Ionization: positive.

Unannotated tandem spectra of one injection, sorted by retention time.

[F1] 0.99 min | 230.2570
230.2601 100%
168.1448 21%
91.0585 20%
84.0483 19%
212.2457 19%
130.0726 17%
80.0508 17%
205.0856 16%
103.0593 15%
213.2414 14%
150.0272 12%
131.0900 11%
57.0759 10%
88.0400 9%
83.0554 8%
132.8953 8%
171.0861 8%
85.0482 8%
118.0600 8%
91.0857 8%
160.0051 8%
111.0539 7%

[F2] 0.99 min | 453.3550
100.1162 100%
182.1600 90%
210.1570 67%
209.1716 57%
111.0477 18%
453.3575 15%
183.1633 12%
101.1176 11%
226.2002 10%
100.0811 9%
227.1810 8%
211.1617 8%
128.0744 8%
326.2932 6%
139.0924 6%
435.3470 6%
83.0887 5%
343.3151 5%
336.2357 5%
110.0688 4%
164.1481 4%
213.1839 4%

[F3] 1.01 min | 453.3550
100.1164 100%
182.1596 60%
209.1701 47%
210.1567 45%
111.0487 14%
183.1643 11%
326.2902 11%
453.3545 10%
226.2007 9%
343.3172 8%
101.1200 7%
128.0752 7%
213.1819 6%
139.0922 6%
83.0900 6%
140.0746 5%
227.1833 5%
100.0807 5%
110.0612 4%
192.1463 4%
98.1017 4%
126.0983 4%

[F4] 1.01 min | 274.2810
88.0797 100%
274.2808 73%
106.0902 41%
256.2731 36%
70.0683 31%
96.0483 30%
132.9073 16%
150.9197 16%
102.0939 16%
100.1171 14%
117.0710 13%
115.0599 12%
105.0758 12%
230.2598 11%
87.0110 11%
81.0400 11%
133.9206 10%
138.0659 10%
212.2465 10%
120.0852 8%
182.1595 8%
132.0826 8%

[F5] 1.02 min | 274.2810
88.0799 100%
274.2816 88%
106.0912 84%
70.0672 61%
256.2770 47%
212.2449 31%
102.0964 23%
93.0709 21%
120.0859 16%
159.1197 14%
100.1169 13%
150.9161 12%
154.1260 10%
103.0593 9%
133.9130 9%
69.0721 9%
96.0512 9%
150.9271 9%
109.0314 9%
144.0698 9%
89.0792 9%
110.0772 8%

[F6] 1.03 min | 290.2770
88.0796 100%
242.2554 69%
118.0904 13%
243.2592 12%
89.0829 4%
74.0638 3%
290.2767 2%

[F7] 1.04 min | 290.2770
88.0798 100%
242.2552 74%
118.0906 13%
243.2601 11%
74.0640 3%
89.0822 3%

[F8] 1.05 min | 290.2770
88.0796 100%
242.2551 52%
118.0908 12%
243.2599 7%
74.0645 3%
89.0828 3%

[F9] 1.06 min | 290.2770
88.0798 100%
242.2562 77%
243.2603 13%
118.0915 11%
74.0633 3%
290.2749 3%
244.2574 2%

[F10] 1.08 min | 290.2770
88.0797 100%
242.2538 69%
243.2586 14%
118.0915 13%
74.0629 6%
290.2807 2%

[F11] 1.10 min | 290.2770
88.0797 100%
242.2556 63%
243.2581 12%
118.0911 9%
74.0638 3%
89.0843 3%

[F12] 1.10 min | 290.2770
88.0797 100%
242.2555 74%
118.0899 13%
243.2575 9%
74.0619 5%
89.0804 3%
290.2748 2%
